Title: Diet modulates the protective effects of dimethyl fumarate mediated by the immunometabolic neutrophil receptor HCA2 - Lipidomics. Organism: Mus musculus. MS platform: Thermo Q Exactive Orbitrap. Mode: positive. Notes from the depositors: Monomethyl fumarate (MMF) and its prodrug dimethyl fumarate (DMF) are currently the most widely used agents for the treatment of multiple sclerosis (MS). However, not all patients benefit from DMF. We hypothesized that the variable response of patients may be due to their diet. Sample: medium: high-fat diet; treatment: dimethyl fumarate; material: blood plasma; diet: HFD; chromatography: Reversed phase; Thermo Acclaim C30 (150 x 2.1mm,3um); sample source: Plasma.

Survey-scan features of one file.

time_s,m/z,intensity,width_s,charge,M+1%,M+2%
356,543.342,2.6e5,11,-,-,-
356,562.423,2.5e5,10,-,-,-
356,845.062,2.3e5,23,2,96,-
356,1076.039,2.3e5,30,-,-,-
356,856.069,2.2e5,42,-,-,-
356,1170.095,2.1e5,37,-,-,-
356,1011.596,2.1e5,9,1,62,-
356,756.003,1.9e5,49,-,-,-
356,670.404,1.9e5,9,-,-,-
356,1081.709,1.6e5,24,-,-,-
356,1096.047,1.5e5,44,3,122,-
358,822.294,4.9e5,45,2,76,-
358,801.035,2.6e5,30,-,-,-
358,823.049,2.6e5,35,-,-,-
358,767.512,2.6e5,38,-,-,-
358,812.294,2.4e5,22,-,-,-
358,1061.699,2.3e5,28,-,-,-
358,869.570,1.8e5,63,-,-,-
360,508.457,5.2e5,8,-,-,-
360,767.764,2.0e5,40,2,56,-
362,789.274,4.0e5,35,1,51,-
362,789.525,3.8e5,35,2,56,-
362,778.268,3.8e5,39,2,60,-
362,812.042,2.1e5,27,2,108,-
362,1370.781,2.1e5,13,1,78,-
362,1062.036,1.6e5,30,3,113,-
363,632.466,5.4e5,11,1,40,-
363,1016.669,4.6e5,45,3,151,-
363,800.280,4.4e5,46,2,69,-
363,1017.674,3.7e5,41,-,-,-
363,1061.030,3.0e5,31,3,99,-
363,1046.019,2.9e5,54,1,99,-
363,1047.360,2.4e5,28,1,52,-
363,726.508,2.4e5,16,1,43,-
363,745.248,1.8e5,49,-,-,-
363,801.537,1.7e5,16,-,-,-
363,1052.021,1.5e5,33,-,-,-
364,1031.344,3.7e5,54,3,171,-
364,778.519,3.2e5,28,2,53,-
364,1226.811,2.4e5,10,1,82,-
364,1231.764,2.4e5,9,1,90,34
364,1047.697,2.3e5,25,-,-,-
364,1247.739,2.1e5,10,1,81,40
366,767.010,1.6e5,68,-,-,-
367,780.555,1.2e6,12,1,49,21
367,1001.993,4.9e5,58,3,151,-
367,1018.010,3.3e5,36,1,41,-
367,464.431,3.0e5,8,1,26,-
367,475.298,2.6e5,8,1,23,-
367,447.405,2.4e5,8,1,29,-
367,756.255,2.1e5,53,1,50,-
367,1048.033,1.9e5,21,-,-,-
367,978.983,1.6e5,30,1,37,-
369,988.323,4.5e5,35,-,-,-
369,1018.683,2.6e5,20,-,-,-
369,767.261,2.5e5,45,-,-,-
369,1033.357,2.3e5,24,-,-,-
369,756.506,2.1e5,55,2,59,-
371,987.653,8.3e5,40,1,45,-
371,468.384,1.7e5,7,-,-,-
372,702.508,1.0e6,14,1,45,9
372,987.988,7.4e5,37,-,-,-
372,1018.347,3.1e5,22,1,27,-
372,734.242,1.6e5,26,-,-,-
376,661.529,7.7e5,11,1,40,9
376,776.580,3.7e5,14,1,43,-
376,989.332,3.2e5,20,1,15,-
376,842.591,3.1e5,50,-,-,-
376,683.511,2.3e5,11,1,42,-
377,774.565,9.5e5,22,1,45,-
377,972.643,5.8e5,59,3,153,-
377,796.550,5.2e5,17,1,53,-
377,987.318,5.2e5,57,-,-,-
377,957.968,4.9e5,62,3,160,-
377,594.450,4.4e5,11,-,-,-
377,988.996,4.0e5,22,1,24,-
377,806.572,3.4e5,14,1,49,-
377,606.477,2.4e5,10,1,33,-
377,403.378,2.3e5,8,1,29,-
377,699.545,2.2e5,28,1,48,-
377,989.668,2.0e5,17,-,-,-
377,624.461,1.9e5,10,1,38,-
377,964.308,1.5e5,31,-,-,-
379,752.524,9.7e5,22,1,45,-
379,943.292,5.0e5,59,3,158,-
379,928.617,4.5e5,58,-,-,-
379,959.646,3.7e5,23,1,20,-
379,772.550,2.9e5,19,-,-,-
380,725.560,5.0e5,20,1,42,13
380,959.981,2.6e5,22,-,-,-
382,428.389,3.1e5,9,1,38,-
382,446.399,2.1e5,9,-,-,-
383,943.962,5.8e5,45,-,-,-
383,852.555,3.1e5,14,1,55,-
383,850.253,2.1e5,11,1,80,69
385,1159.687,5.7e5,9,1,79,35
385,1138.758,5.4e5,9,1,77,36
385,1358.781,4.2e5,9,1,66,31
385,686.183,4.2e5,9,1,63,49
385,959.309,3.6e5,32,1,54,-
